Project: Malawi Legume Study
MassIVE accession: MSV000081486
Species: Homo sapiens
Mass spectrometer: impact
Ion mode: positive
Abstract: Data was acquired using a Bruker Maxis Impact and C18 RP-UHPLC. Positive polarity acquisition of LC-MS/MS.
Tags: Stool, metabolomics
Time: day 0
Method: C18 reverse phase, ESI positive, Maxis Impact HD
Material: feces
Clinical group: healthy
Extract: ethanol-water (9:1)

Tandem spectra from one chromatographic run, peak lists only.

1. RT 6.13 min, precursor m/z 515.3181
peak_mz | 86.0942 | 89.0578 | 95.0835 | 104.0835 | 104.1060 | 146.9806 | 164.9923 | 166.0510 | 171.1004 | 182.0296 | 198.9737 | 201.0956 | 203.0585 | 215.0832 | 254.9973 | 255.1197 | 256.2610 | 266.1467 | 272.0885 | 294.0252 | 295.1623 | 310.2749 | 313.2735 | 314.2849 | 323.2090 | 371.2646 | 382.2485 | 433.7888 | 455.7885 | 459.2441 | 460.2397 | 477.1909 | 481.1007 | 498.8056 | 513.3707 | 515.3175
Relative intensity | 5 | 5 | 6 | 5 | 34 | 10 | 4 | 5 | 5 | 5 | 7 | 5 | 5 | 6 | 5 | 6 | 5 | 7 | 5 | 6 | 5 | 5 | 30 | 12 | 5 | 6 | 5 | 5 | 7 | 100 | 10 | 5 | 6 | 6 | 6 | 73

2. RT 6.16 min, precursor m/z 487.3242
peak_mz | 101.0702 | 151.0735 | 162.1137 | 180.1040 | 194.9836 | 197.1114 | 239.1122 | 242.0439 | 257.9934 | 266.8882 | 300.2163 | 313.2753 | 314.2820 | 315.2805 | 319.2010 | 335.2040 | 337.1474 | 341.1979 | 353.0108 | 380.7587 | 393.2342 | 403.7506 | 411.1550 | 430.9125 | 445.2134 | 449.1513 | 466.3031 | 471.3232 | 475.2105 | 484.3015 | 485.4066 | 487.3234
Relative intensity | 3 | 3 | 4 | 4 | 4 | 3 | 3 | 3 | 3 | 2 | 3 | 19 | 7 | 3 | 2 | 4 | 2 | 2 | 3 | 3 | 2 | 5 | 2 | 3 | 3 | 4 | 4 | 3 | 3 | 3 | 2 | 100

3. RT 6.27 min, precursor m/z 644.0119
peak_mz | 134.9247 | 155.0176 | 159.0920 | 183.0028 | 245.0759 | 281.0544 | 286.0544 | 299.2589 | 303.1921 | 317.0499 | 317.0916 | 330.0036 | 340.2882 | 343.2896 | 355.2369 | 357.1724 | 368.1861 | 376.2645 | 380.2794 | 399.2953 | 485.2396 | 499.7795 | 508.3307 | 508.4956 | 525.1309 | 550.3660 | 550.9797 | 553.0143 | 575.3765 | 586.2402 | 597.9934 | 603.0210 | 631.4166 | 640.4117 | 641.4055 | 644.0113
Relative intensity | 8 | 7 | 6 | 6 | 6 | 8 | 5 | 6 | 7 | 7 | 5 | 7 | 7 | 6 | 9 | 6 | 9 | 6 | 14 | 5 | 7 | 6 | 9 | 12 | 8 | 6 | 5 | 7 | 6 | 10 | 5 | 9 | 9 | 9 | 7 | 100

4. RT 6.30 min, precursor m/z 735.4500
peak_mz | 87.0453 | 88.0476 | 123.1130 | 124.9949 | 159.0086 | 184.0733 | 185.9864 | 190.0877 | 200.0758 | 205.1014 | 210.9007 | 255.8913 | 263.0923 | 286.1276 | 297.2145 | 361.0798 | 387.1955 | 433.2623 | 462.0911 | 581.2165 | 585.2601 | 591.5345 | 595.3257 | 608.2151 | 623.3405 | 631.3989 | 669.8370 | 686.2579 | 689.4396 | 731.4882 | 731.5377 | 732.1183 | 732.5606 | 732.6210 | 733.5481 | 735.4407
Relative intensity | 6 | 11 | 6 | 7 | 12 | 100 | 4 | 5 | 5 | 5 | 5 | 5 | 5 | 7 | 6 | 5 | 7 | 5 | 5 | 5 | 7 | 7 | 5 | 5 | 5 | 5 | 7 | 5 | 19 | 7 | 5 | 6 | 12 | 8 | 10 | 37

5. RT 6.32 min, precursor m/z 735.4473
peak_mz | 86.0971 | 87.0433 | 88.0493 | 89.0622 | 111.0421 | 115.9611 | 117.0664 | 125.0002 | 152.0788 | 183.0859 | 184.0727 | 185.0768 | 206.0111 | 209.0925 | 299.2519 | 327.0560 | 345.2375 | 357.2335 | 388.2704 | 431.1498 | 438.2883 | 459.2444 | 512.2328 | 519.2648 | 542.9235 | 543.3351 | 547.3306 | 591.5312 | 597.1579 | 605.3202 | 619.2294 | 640.4972 | 684.9733 | 689.4620 | 732.5214 | 735.4540
Relative intensity | 7 | 4 | 5 | 4 | 6 | 4 | 5 | 3 | 4 | 4 | 100 | 10 | 4 | 3 | 4 | 3 | 11 | 10 | 3 | 6 | 6 | 6 | 6 | 4 | 4 | 3 | 3 | 6 | 4 | 4 | 6 | 7 | 4 | 7 | 4 | 33

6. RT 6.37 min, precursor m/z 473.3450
peak_mz | 87.0512 | 95.0863 | 117.0903 | 187.0633 | 202.8589 | 214.0812 | 258.0518 | 267.2895 | 274.9024 | 288.0720 | 294.2124 | 300.2476 | 305.1449 | 307.1107 | 315.1803 | 337.1121 | 338.1946 | 368.9831 | 377.1425 | 414.6654 | 416.2049 | 427.2732 | 432.0642 | 433.2169 | 445.0711 | 451.5072 | 467.2595 | 470.3887 | 471.1284 | 471.2356 | 473.3449
Relative intensity | 12 | 6 | 7 | 5 | 11 | 5 | 6 | 7 | 7 | 9 | 6 | 6 | 6 | 6 | 7 | 9 | 10 | 5 | 7 | 7 | 5 | 6 | 5 | 6 | 8 | 12 | 15 | 7 | 8 | 5 | 100

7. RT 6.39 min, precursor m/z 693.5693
peak_mz | 101.0638 | 184.0737 | 198.9746 | 203.8990 | 266.2819 | 267.2344 | 268.2582 | 269.2744 | 273.1376 | 280.3028 | 284.2972 | 292.3053 | 298.3120 | 306.2673 | 308.2968 | 326.3020 | 360.0270 | 514.4795 | 516.5294 | 532.5130 | 534.5189 | 535.5304 | 542.2222 | 550.5144 | 551.4966 | 551.5396 | 552.5334 | 552.6378 | 553.5354 | 554.5430 | 554.6702 | 574.5182 | 637.3091 | 641.0903 | 658.5025 | 691.5282
Relative intensity | 3 | 10 | 3 | 3 | 4 | 3 | 4 | 3 | 3 | 4 | 5 | 3 | 3 | 3 | 5 | 11 | 3 | 3 | 3 | 5 | 8 | 3 | 3 | 7 | 4 | 5 | 100 | 3 | 32 | 12 | 3 | 3 | 3 | 3 | 5 | 3

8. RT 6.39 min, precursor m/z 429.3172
peak_mz | 82.9427 | 85.0268 | 118.9255 | 127.0746 | 164.9152 | 180.9048 | 180.9533 | 185.0071 | 193.0806 | 216.9749 | 237.9985 | 241.1036 | 308.1163 | 310.2544 | 324.3341 | 335.8853 | 355.3068 | 368.1068 | 371.7722 | 382.2661 | 383.0008 | 399.7628 | 412.2687 | 413.7580 | 426.0664 | 426.3587 | 427.1266 | 427.2995 | 427.3534 | 429.3195
Relative intensity | 5 | 6 | 6 | 6 | 5 | 7 | 5 | 7 | 5 | 6 | 5 | 9 | 7 | 5 | 5 | 5 | 12 | 5 | 7 | 6 | 5 | 7 | 5 | 10 | 5 | 14 | 5 | 7 | 20 | 100

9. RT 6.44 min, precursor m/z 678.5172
peak_mz | 81.0681 | 110.1033 | 171.0245 | 184.0759 | 258.0590 | 262.2531 | 266.2952 | 276.2331 | 282.2692 | 297.2914 | 299.2541 | 308.2918 | 313.2681 | 317.0726 | 319.1229 | 326.3033 | 327.2984 | 337.1192 | 348.2802 | 364.2647 | 451.1420 | 473.2654 | 520.5060 | 532.2122 | 536.5390 | 537.4869 | 538.3971 | 538.5148 | 539.5314 | 540.5132 | 559.1077 | 575.2997 | 636.4968 | 672.4825 | 676.9535 | 678.5121
Relative intensity | 7 | 5 | 6 | 4 | 5 | 4 | 4 | 6 | 5 | 8 | 5 | 17 | 6 | 6 | 5 | 4 | 8 | 6 | 4 | 5 | 4 | 5 | 14 | 5 | 6 | 100 | 7 | 77 | 38 | 9 | 4 | 6 | 5 | 6 | 6 | 17

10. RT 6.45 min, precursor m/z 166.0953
peak_mz | 83.0599 | 84.9556 | 88.0463 | 95.0587 | 97.0712 | 109.0015 | 124.0427 | 124.0866 | 125.0880 | 143.9975 | 148.0903 | 149.0685 | 151.0092 | 159.9811 | 162.0036 | 166.0979
Relative intensity | 8 | 6 | 7 | 6 | 6 | 9 | 9 | 97 | 4 | 8 | 11 | 6 | 11 | 5 | 6 | 100

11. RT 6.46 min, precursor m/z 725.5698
peak_mz | 86.0952 | 116.0734 | 124.9988 | 135.1152 | 137.1003 | 146.9808 | 158.0434 | 168.0442 | 184.0706 | 188.1089 | 267.1180 | 300.0763 | 305.1113 | 341.3100 | 343.2284 | 357.1054 | 398.7241 | 407.1201 | 411.9265 | 418.2099 | 477.2030 | 500.5291 | 503.4902 | 542.3992 | 542.4885 | 543.4908 | 544.5208 | 642.1900 | 666.4755 | 667.4873 | 667.5609 | 668.5024 | 669.4244 | 722.4615 | 723.5104 | 723.5583
Relative intensity | 22 | 15 | 12 | 12 | 11 | 20 | 10 | 10 | 16 | 13 | 9 | 10 | 12 | 11 | 10 | 10 | 11 | 12 | 10 | 12 | 12 | 9 | 10 | 16 | 100 | 36 | 13 | 10 | 86 | 23 | 11 | 13 | 15 | 25 | 19 | 16

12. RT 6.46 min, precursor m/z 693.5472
peak_mz | 137.1202 | 139.1433 | 166.9891 | 184.0723 | 194.1873 | 228.0888 | 254.2857 | 264.2671 | 266.2933 | 292.2601 | 308.2458 | 308.2886 | 310.1782 | 326.3019 | 327.3131 | 340.3237 | 377.0290 | 379.1628 | 480.0569 | 523.4887 | 534.5300 | 535.5305 | 539.1467 | 549.4805 | 550.5155 | 551.2527 | 551.5225 | 552.5316 | 553.5446 | 554.5426 | 635.2646 | 649.5616 | 650.5139 | 691.4915 | 691.5344 | 693.5518
Relative intensity | 3 | 3 | 4 | 9 | 4 | 5 | 4 | 5 | 3 | 3 | 4 | 11 | 3 | 4 | 4 | 4 | 3 | 3 | 4 | 4 | 13 | 6 | 3 | 6 | 7 | 3 | 7 | 100 | 38 | 8 | 3 | 4 | 5 | 5 | 5 | 24

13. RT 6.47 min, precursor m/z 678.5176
peak_mz | 83.0834 | 89.0601 | 109.1053 | 170.1039 | 184.0706 | 196.0034 | 266.8867 | 268.2615 | 294.2715 | 299.2601 | 308.2979 | 313.2918 | 315.1230 | 316.1964 | 323.0429 | 326.2961 | 351.0105 | 368.1697 | 392.2466 | 393.9357 | 412.2697 | 449.6999 | 489.0572 | 504.3245 | 520.5035 | 521.5132 | 536.4995 | 536.5358 | 537.3994 | 537.4903 | 537.5478 | 538.5183 | 539.5240 | 540.5363 | 579.2346 | 641.2547
Relative intensity | 6 | 6 | 7 | 5 | 16 | 7 | 5 | 9 | 5 | 6 | 11 | 7 | 5 | 5 | 6 | 5 | 6 | 7 | 5 | 5 | 5 | 6 | 5 | 5 | 5 | 9 | 7 | 12 | 5 | 85 | 7 | 100 | 42 | 14 | 6 | 6

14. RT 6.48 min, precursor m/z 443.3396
peak_mz | 80.9454 | 85.0282 | 87.0475 | 145.0479 | 165.0922 | 170.0873 | 175.9750 | 215.0947 | 218.0880 | 233.1879 | 262.8954 | 298.7497 | 313.2759 | 319.2137 | 362.2668 | 397.2647 | 440.2772 | 440.7654 | 441.2798 | 443.3371
Relative intensity | 5 | 6 | 7 | 9 | 7 | 10 | 5 | 7 | 9 | 7 | 11 | 6 | 5 | 9 | 6 | 6 | 5 | 5 | 9 | 100

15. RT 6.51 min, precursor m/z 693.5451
peak_mz | 142.0231 | 151.0774 | 159.0110 | 184.0682 | 225.1966 | 266.2870 | 280.3015 | 284.2976 | 308.2945 | 322.3053 | 326.3086 | 406.2818 | 429.2592 | 459.2631 | 489.2448 | 533.5202 | 534.5205 | 549.4852 | 550.5307 | 551.5143 | 551.5533 | 551.8495 | 552.4752 | 552.5343 | 552.7041 | 552.7399 | 553.5339 | 554.5493 | 555.3960 | 592.8835 | 687.0460 | 690.4006 | 690.7713 | 691.3845 | 691.5404 | 693.5508
Relative intensity | 5 | 3 | 4 | 3 | 3 | 5 | 4 | 10 | 4 | 7 | 12 | 3 | 3 | 4 | 3 | 3 | 12 | 3 | 5 | 6 | 4 | 3 | 8 | 100 | 5 | 3 | 33 | 4 | 3 | 3 | 3 | 3 | 3 | 4 | 7 | 24

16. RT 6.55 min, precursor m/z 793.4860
peak_mz | 86.0975 | 96.0885 | 100.0847 | 124.1106 | 133.0887 | 139.0052 | 154.0274 | 182.9656 | 184.0738 | 236.9740 | 264.2695 | 266.2830 | 267.2745 | 287.1049 | 410.0855 | 447.1654 | 455.2387 | 472.2512 | 521.5068 | 523.2217 | 533.4384 | 533.4852 | 536.4902 | 537.5434 | 538.4420 | 538.5229 | 543.0186 | 666.4644 | 707.4600 | 725.4960 | 725.5554 | 726.5851 | 738.8743 | 747.4914 | 790.5806 | 793.4976
Relative intensity | 9 | 6 | 7 | 7 | 6 | 7 | 6 | 7 | 30 | 6 | 6 | 6 | 6 | 8 | 9 | 9 | 9 | 8 | 6 | 7 | 9 | 7 | 15 | 6 | 7 | 11 | 8 | 6 | 6 | 7 | 24 | 6 | 6 | 16 | 9 | 100

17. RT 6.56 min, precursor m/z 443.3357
peak_mz | 79.0535 | 98.9823 | 99.0461 | 123.1168 | 140.0664 | 149.0283 | 151.1460 | 187.0188 | 188.0432 | 201.0160 | 203.1765 | 205.1581 | 265.1341 | 281.2267 | 285.1180 | 291.1633 | 360.7280 | 372.2214 | 380.7789 | 399.1409 | 417.2159 | 426.1931 | 430.7464 | 443.3370
Relative intensity | 4 | 7 | 5 | 5 | 11 | 5 | 8 | 5 | 9 | 5 | 6 | 5 | 5 | 5 | 4 | 5 | 5 | 6 | 5 | 6 | 4 | 7 | 5 | 100

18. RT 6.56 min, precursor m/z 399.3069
peak_mz | 85.0283 | 95.0905 | 101.0566 | 109.1025 | 110.1084 | 112.0631 | 116.0674 | 121.0986 | 136.1129 | 145.0417 | 161.0066 | 171.0837 | 172.9499 | 184.0704 | 185.1554 | 194.0158 | 212.9687 | 216.9306 | 232.0599 | 232.9481 | 238.0373 | 240.0068 | 247.2104 | 306.3046 | 321.2021 | 325.1626 | 337.9671 | 339.2069 | 357.2422 | 362.2357 | 373.9536 | 376.7116 | 388.7641 | 391.2450 | 397.3076 | 399.3095
Relative intensity | 4 | 4 | 3 | 3 | 5 | 3 | 4 | 3 | 3 | 3 | 3 | 6 | 3 | 3 | 3 | 4 | 3 | 4 | 3 | 4 | 4 | 3 | 4 | 3 | 4 | 4 | 3 | 3 | 4 | 6 | 4 | 3 | 5 | 4 | 4 | 100

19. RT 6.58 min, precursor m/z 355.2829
peak_mz | 95.0837 | 117.0589 | 159.0092 | 184.0746 | 185.0678 | 195.9606 | 223.0282 | 269.1030 | 299.3107 | 313.2863 | 331.3119 | 332.2209 | 353.0461 | 353.2023 | 355.2827
Relative intensity | 6 | 3 | 6 | 25 | 5 | 5 | 5 | 7 | 4 | 4 | 10 | 4 | 5 | 4 | 100

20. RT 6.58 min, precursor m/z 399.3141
peak_mz | 79.0542 | 85.0284 | 107.0839 | 111.0623 | 144.1029 | 149.1335 | 171.0286 | 184.0731 | 194.9902 | 211.0600 | 229.9847 | 311.0708 | 317.8307 | 337.1147 | 341.2653 | 352.2861 | 354.1664 | 367.0008 | 367.2731 | 371.7739 | 378.0072 | 379.2455 | 379.7615 | 380.2571 | 388.2631 | 389.2710 | 392.7289 | 397.1517 | 397.2664 | 397.3182 | 399.3103
Relative intensity | 4 | 5 | 4 | 5 | 5 | 4 | 4 | 3 | 3 | 3 | 6 | 5 | 3 | 4 | 3 | 4 | 5 | 4 | 4 | 4 | 5 | 4 | 4 | 5 | 10 | 4 | 4 | 3 | 4 | 3 | 100

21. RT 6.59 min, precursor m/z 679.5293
peak_mz | 95.0780 | 97.1046 | 111.1150 | 184.0735 | 226.2356 | 239.2086 | 256.0277 | 268.2595 | 282.2573 | 287.1263 | 294.2665 | 308.3002 | 312.2928 | 313.2729 | 314.2785 | 325.2801 | 326.3072 | 337.0961 | 380.1915 | 380.7685 | 440.2977 | 451.2110 | 465.2631 | 480.2933 | 535.4855 | 536.5368 | 537.4910 | 538.5153 | 539.5262 | 540.3290 | 540.5168 | 554.9903 | 578.9980 | 636.8877 | 677.4139 | 679.5338
Relative intensity | 3 | 4 | 4 | 13 | 3 | 3 | 3 | 3 | 3 | 4 | 3 | 3 | 4 | 4 | 4 | 4 | 13 | 4 | 3 | 3 | 4 | 3 | 3 | 4 | 4 | 8 | 100 | 72 | 29 | 4 | 9 | 3 | 4 | 3 | 6 | 22

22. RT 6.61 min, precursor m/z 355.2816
peak_mz | 83.0840 | 95.0447 | 124.9977 | 135.1141 | 184.0724 | 185.1373 | 189.0909 | 212.9335 | 223.1017 | 230.0184 | 233.1167 | 234.9540 | 247.2346 | 277.2085 | 281.1299 | 295.1382 | 298.9542 | 338.3555 | 353.1938 | 353.2754 | 355.2844
Relative intensity | 3 | 3 | 5 | 3 | 9 | 4 | 5 | 3 | 4 | 3 | 4 | 4 | 4 | 3 | 6 | 3 | 4 | 4 | 4 | 3 | 100

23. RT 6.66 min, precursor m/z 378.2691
peak_mz | 103.0398 | 113.0593 | 113.0972 | 136.0837 | 195.1217 | 205.1997 | 230.1551 | 239.1124 | 243.0540 | 248.1403 | 260.0092 | 263.9512 | 273.1139 | 309.1635 | 329.2103 | 376.1996 | 376.3033 | 378.2664
Relative intensity | 14 | 13 | 15 | 19 | 23 | 15 | 17 | 11 | 21 | 12 | 11 | 14 | 14 | 13 | 17 | 10 | 26 | 100

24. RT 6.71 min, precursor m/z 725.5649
peak_mz | 78.0857 | 86.0967 | 87.0412 | 117.0060 | 146.9815 | 151.1509 | 184.0697 | 232.9572 | 313.2735 | 336.0897 | 337.1112 | 503.5046 | 504.3058 | 523.4115 | 542.3531 | 542.4017 | 542.4928 | 543.4903 | 544.4846 | 564.5348 | 571.4095 | 588.5653 | 633.1747 | 636.8359 | 639.4483 | 666.4084 | 666.4803 | 666.5384 | 667.4832 | 668.5156 | 686.4938 | 691.4102 | 693.5626 | 723.4940 | 723.5489 | 725.5607
Relative intensity | 7 | 16 | 5 | 6 | 12 | 7 | 9 | 5 | 5 | 6 | 7 | 8 | 6 | 5 | 5 | 5 | 66 | 21 | 5 | 5 | 6 | 8 | 6 | 5 | 5 | 5 | 67 | 7 | 19 | 14 | 5 | 5 | 5 | 8 | 9 | 100

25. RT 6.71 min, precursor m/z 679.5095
peak_mz | 95.0853 | 109.1015 | 123.1190 | 142.0234 | 160.9148 | 184.0798 | 207.2219 | 217.0801 | 227.2448 | 239.2363 | 241.2430 | 264.2713 | 268.2687 | 270.2767 | 293.2316 | 308.3075 | 312.2854 | 314.2798 | 326.3016 | 393.2661 | 437.2959 | 480.9146 | 502.4716 | 508.9229 | 520.5012 | 521.5286 | 536.5219 | 537.4892 | 538.5115 | 539.4566 | 539.5329 | 540.5200 | 585.3956 | 636.5272 | 676.5434 | 677.4077
Relative intensity | 14 | 4 | 8 | 7 | 4 | 6 | 5 | 4 | 7 | 11 | 5 | 5 | 5 | 8 | 6 | 7 | 5 | 5 | 11 | 4 | 5 | 5 | 4 | 4 | 10 | 5 | 6 | 100 | 99 | 5 | 21 | 10 | 4 | 6 | 6 | 7

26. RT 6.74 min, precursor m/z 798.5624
peak_mz | 157.0849 | 184.0765 | 185.0778 | 199.1451 | 219.1015 | 224.2396 | 245.1392 | 254.2796 | 264.2665 | 272.9712 | 282.1255 | 284.3015 | 294.2699 | 326.3064 | 326.8603 | 338.2932 | 351.9794 | 365.1460 | 371.9437 | 507.2382 | 536.4099 | 536.5131 | 538.5209 | 539.5187 | 540.5240 | 586.8076 | 602.5720 | 621.6166 | 750.5007 | 752.7786 | 754.1456 | 783.6564 | 794.5097 | 795.5269 | 796.5082 | 798.5706
Relative intensity | 7 | 12 | 4 | 6 | 4 | 6 | 6 | 5 | 6 | 4 | 4 | 6 | 4 | 10 | 5 | 5 | 6 | 5 | 6 | 5 | 5 | 9 | 100 | 40 | 13 | 5 | 6 | 6 | 5 | 7 | 5 | 5 | 7 | 7 | 11 | 7

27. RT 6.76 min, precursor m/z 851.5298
peak_mz | 87.0412 | 114.8778 | 203.1272 | 204.0950 | 204.1270 | 206.0506 | 213.0095 | 229.0853 | 245.1042 | 286.9827 | 337.1994 | 377.2705 | 378.2783 | 429.2700 | 443.9123 | 516.5328 | 532.8856 | 552.5314 | 577.5900 | 629.6919 | 666.4723 | 685.8394 | 705.4349 | 712.8411 | 722.4651 | 724.7029 | 725.5475 | 725.5818 | 747.4954 | 751.5325 | 805.5204 | 806.5392 | 847.5734 | 848.5980 | 849.0975 | 851.5363
Relative intensity | 17 | 4 | 4 | 6 | 4 | 5 | 5 | 4 | 6 | 7 | 6 | 6 | 7 | 4 | 4 | 6 | 5 | 7 | 5 | 6 | 6 | 4 | 5 | 4 | 5 | 5 | 7 | 5 | 7 | 5 | 16 | 4 | 4 | 6 | 5 | 100

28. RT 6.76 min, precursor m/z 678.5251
peak_mz | 97.1110 | 184.0734 | 213.9847 | 217.1192 | 239.2336 | 256.0884 | 264.2740 | 269.2612 | 278.2623 | 308.2996 | 326.3027 | 337.0976 | 375.7693 | 493.2936 | 503.5082 | 507.1102 | 520.5098 | 521.5239 | 523.4684 | 528.7524 | 529.0449 | 532.1818 | 536.5505 | 537.4883 | 537.8658 | 538.1389 | 538.5163 | 539.5108 | 539.6105 | 540.0009 | 540.4896 | 540.5261 | 593.4384 | 620.2816 | 635.0904 | 675.4678
Relative intensity | 6 | 10 | 5 | 4 | 4 | 4 | 6 | 5 | 3 | 5 | 11 | 7 | 4 | 5 | 7 | 3 | 11 | 7 | 4 | 6 | 6 | 4 | 21 | 100 | 5 | 4 | 79 | 35 | 4 | 4 | 4 | 3 | 3 | 4 | 4 | 4

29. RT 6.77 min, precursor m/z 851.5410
peak_mz | 87.0428 | 146.9818 | 157.0164 | 188.0872 | 213.1145 | 226.1235 | 266.2924 | 286.0712 | 304.0746 | 306.1053 | 312.8750 | 326.0407 | 332.1606 | 348.3049 | 441.2617 | 489.8967 | 518.2723 | 547.5143 | 553.5352 | 629.1137 | 659.4756 | 689.4366 | 693.0214 | 726.4936 | 729.3298 | 747.4780 | 782.5768 | 784.4919 | 796.5097 | 805.5253 | 806.4795 | 806.5287 | 847.5784 | 848.5743 | 848.6765 | 851.5394
Relative intensity | 14 | 16 | 7 | 9 | 8 | 11 | 9 | 11 | 8 | 7 | 7 | 7 | 11 | 10 | 12 | 7 | 8 | 10 | 16 | 12 | 8 | 9 | 7 | 9 | 9 | 9 | 9 | 7 | 7 | 23 | 7 | 9 | 9 | 7 | 9 | 100

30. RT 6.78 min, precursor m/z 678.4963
peak_mz | 184.0733 | 211.0926 | 215.1105 | 225.2228 | 237.2421 | 239.1966 | 267.2687 | 268.2641 | 269.2657 | 282.2763 | 285.2967 | 299.2703 | 326.3019 | 365.1290 | 366.9353 | 386.7032 | 390.8343 | 455.3063 | 516.9460 | 518.5306 | 531.3141 | 536.4688 | 536.5018 | 536.5484 | 537.2739 | 537.4088 | 537.4891 | 538.4279 | 538.5201 | 539.4238 | 539.5192 | 540.5233 | 601.3680 | 616.5116 | 638.0630 | 667.9045
Relative intensity | 17 | 3 | 4 | 3 | 3 | 3 | 4 | 8 | 4 | 5 | 4 | 4 | 5 | 4 | 4 | 4 | 3 | 4 | 4 | 3 | 5 | 7 | 12 | 5 | 5 | 7 | 95 | 5 | 100 | 4 | 29 | 4 | 4 | 6 | 4 | 6

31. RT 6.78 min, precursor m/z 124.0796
peak_mz | 84.0420
Relative intensity | 100

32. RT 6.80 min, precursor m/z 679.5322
peak_mz | 97.0984 | 104.1044 | 111.1169 | 123.1171 | 137.1162 | 139.9861 | 164.0105 | 176.9636 | 184.0724 | 195.9691 | 200.1112 | 239.2319 | 266.2746 | 268.2658 | 270.2586 | 311.2766 | 313.2696 | 326.0630 | 328.3122 | 355.2213 | 448.0080 | 520.5123 | 536.4999 | 536.5351 | 537.2604 | 537.3958 | 537.4892 | 538.1970 | 538.5146 | 539.5299 | 540.5237 | 592.2652 | 676.4037 | 677.2882 | 677.5543 | 679.5286
Relative intensity | 11 | 5 | 4 | 4 | 4 | 3 | 5 | 4 | 15 | 4 | 4 | 6 | 4 | 4 | 4 | 4 | 5 | 5 | 5 | 5 | 4 | 11 | 6 | 14 | 6 | 9 | 100 | 4 | 65 | 28 | 8 | 4 | 5 | 4 | 11 | 23

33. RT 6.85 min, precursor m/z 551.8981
peak_mz | 95.0852 | 117.0902 | 119.0825 | 125.0318 | 146.1127 | 175.1245 | 183.2061 | 186.1312 | 211.0854 | 233.0163 | 295.1994 | 327.0774 | 327.2190 | 337.0995 | 341.2119 | 343.0638 | 346.0798 | 362.9114 | 382.3901 | 408.0172 | 409.3091 | 437.0338 | 437.2856 | 445.3901 | 446.9446 | 449.2997 | 450.9378 | 466.3416 | 471.3578 | 487.3271 | 503.3195 | 505.3698 | 516.3033 | 531.0140 | 537.4417 | 550.1177
Relative intensity | 33 | 100 | 31 | 40 | 29 | 25 | 31 | 69 | 43 | 28 | 31 | 24 | 39 | 53 | 29 | 37 | 48 | 32 | 25 | 36 | 29 | 21 | 35 | 23 | 24 | 27 | 24 | 27 | 39 | 28 | 27 | 29 | 31 | 29 | 23 | 36

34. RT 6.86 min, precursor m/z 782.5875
peak_mz | 83.0814 | 85.1024 | 124.9974 | 137.1232 | 146.9801 | 184.0726 | 185.0778 | 186.0791 | 264.2775 | 271.2278 | 278.2543 | 310.2882 | 311.9522 | 312.2926 | 325.1474 | 337.2721 | 341.3002 | 443.3754 | 445.2692 | 488.4774 | 489.4780 | 506.4810 | 524.4304 | 524.5079 | 525.5120 | 536.5413 | 542.4960 | 666.4861 | 682.2000 | 725.5695 | 728.5452 | 766.6515 | 779.5232 | 780.5083 | 780.5485 | 780.6377
Relative intensity | 3 | 3 | 5 | 3 | 4 | 100 | 14 | 7 | 5 | 3 | 3 | 3 | 3 | 3 | 3 | 3 | 3 | 3 | 3 | 3 | 4 | 3 | 4 | 34 | 12 | 4 | 6 | 12 | 3 | 4 | 3 | 8 | 10 | 6 | 8 | 3

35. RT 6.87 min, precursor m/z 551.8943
peak_mz | 81.0126 | 95.0871 | 113.0553 | 117.0938 | 165.1042 | 175.1331 | 176.0162 | 186.1260 | 198.0859 | 215.1452 | 230.1414 | 233.1668 | 244.1613 | 261.1510 | 273.1771 | 288.2030 | 299.2660 | 356.8636 | 367.0950 | 370.3383 | 371.2287 | 378.4004 | 396.4245 | 404.9677 | 432.1770 | 441.8268 | 469.2919 | 487.3232 | 488.9298 | 501.7388 | 508.3905 | 533.4196 | 543.8151 | 548.6943 | 550.3339
Relative intensity | 19 | 32 | 21 | 100 | 22 | 22 | 24 | 63 | 27 | 27 | 18 | 41 | 36 | 19 | 34 | 24 | 21 | 24 | 26 | 19 | 20 | 19 | 20 | 22 | 29 | 21 | 19 | 19 | 22 | 20 | 19 | 21 | 31 | 28 | 39

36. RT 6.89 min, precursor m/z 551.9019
peak_mz | 102.0933 | 128.0705 | 146.0841 | 164.9259 | 175.1304 | 186.1185 | 233.1817 | 234.1528 | 241.1928 | 244.1511 | 258.9909 | 270.2726 | 283.2759 | 301.3049 | 305.9326 | 311.2278 | 341.3045 | 360.8640 | 369.3365 | 378.4188 | 379.4115 | 389.2550 | 421.1577 | 455.3308 | 508.2845 | 516.3195 | 532.4102 | 548.3286 | 548.8530 | 549.2975 | 550.2877
Relative intensity | 40 | 100 | 83 | 45 | 69 | 76 | 76 | 67 | 71 | 52 | 40 | 74 | 38 | 67 | 38 | 67 | 38 | 62 | 57 | 48 | 62 | 40 | 40 | 48 | 55 | 57 | 81 | 52 | 45 | 74 | 45

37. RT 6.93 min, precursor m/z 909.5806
peak_mz | 123.0648 | 146.9813 | 168.0375 | 184.0826 | 201.1376 | 230.0103 | 281.0475 | 317.0518 | 320.8909 | 342.2531 | 366.2036 | 387.8841 | 388.0936 | 419.1959 | 439.2166 | 504.0323 | 537.4808 | 545.4250 | 545.4746 | 634.3945 | 635.8617 | 703.3929 | 713.2593 | 775.8054 | 781.4288 | 795.5002 | 850.1611 | 863.5640 | 864.5862 | 868.4107 | 900.0502 | 905.6345 | 905.6772 | 906.6716 | 907.6078 | 909.5750
Relative intensity | 7 | 6 | 6 | 7 | 7 | 9 | 6 | 6 | 7 | 6 | 6 | 7 | 8 | 6 | 5 | 5 | 7 | 5 | 8 | 8 | 9 | 5 | 6 | 7 | 6 | 6 | 6 | 14 | 9 | 6 | 8 | 6 | 8 | 7 | 8 | 100

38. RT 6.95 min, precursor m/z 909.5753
peak_mz | 87.0454 | 204.1824 | 233.1132 | 233.1668 | 283.0173 | 317.0177 | 317.0576 | 319.1242 | 344.1096 | 352.0302 | 354.2791 | 391.0977 | 405.9150 | 463.8689 | 464.9995 | 468.8433 | 499.8427 | 508.2330 | 515.8665 | 534.9961 | 592.3692 | 599.3673 | 609.3347 | 691.8500 | 701.4175 | 725.5551 | 753.5963 | 806.5414 | 821.5557 | 860.4473 | 863.5614 | 863.6032 | 864.5880 | 905.6340 | 906.6342 | 909.5757
Relative intensity | 12 | 4 | 3 | 4 | 5 | 4 | 6 | 3 | 4 | 3 | 5 | 3 | 3 | 4 | 5 | 4 | 3 | 5 | 5 | 4 | 3 | 3 | 5 | 4 | 4 | 4 | 4 | 4 | 3 | 3 | 9 | 5 | 7 | 7 | 14 | 100

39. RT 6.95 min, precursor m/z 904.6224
peak_mz | 87.0434 | 119.0834 | 164.9360 | 168.1379 | 184.0757 | 198.9718 | 255.1144 | 261.1879 | 280.0912 | 298.9856 | 299.1598 | 313.2806 | 317.0591 | 321.0465 | 332.9595 | 363.1905 | 450.1282 | 508.5106 | 524.3279 | 526.9637 | 546.3483 | 581.8125 | 588.5543 | 589.3703 | 603.2821 | 642.7113 | 667.3137 | 688.1472 | 728.8687 | 749.3931 | 749.5039 | 791.3809 | 807.5792 | 863.5845 | 864.1000 | 904.6178
Relative intensity | 100 | 22 | 21 | 14 | 19 | 15 | 15 | 19 | 17 | 18 | 15 | 19 | 17 | 24 | 19 | 13 | 15 | 22 | 13 | 15 | 24 | 18 | 15 | 15 | 14 | 14 | 16 | 18 | 15 | 15 | 24 | 19 | 24 | 48 | 17 | 95

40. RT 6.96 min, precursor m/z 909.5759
peak_mz | 87.0447 | 104.1083 | 157.1309 | 183.0045 | 201.1628 | 233.1773 | 234.0908 | 333.6761 | 354.9815 | 375.9002 | 411.2918 | 412.0412 | 427.2950 | 439.2477 | 460.2537 | 463.2463 | 523.4490 | 527.3102 | 542.5144 | 553.2223 | 577.2583 | 611.8446 | 666.4727 | 725.5418 | 730.9620 | 798.6520 | 805.5168 | 845.4565 | 863.4554 | 863.5648 | 864.4655 | 864.5753 | 905.6278 | 906.6244 | 907.5511 | 909.5767
Relative intensity | 6 | 4 | 4 | 3 | 3 | 5 | 4 | 3 | 4 | 5 | 3 | 4 | 3 | 3 | 5 | 4 | 5 | 4 | 5 | 3 | 3 | 4 | 4 | 3 | 5 | 4 | 6 | 4 | 4 | 7 | 3 | 4 | 8 | 6 | 4 | 100
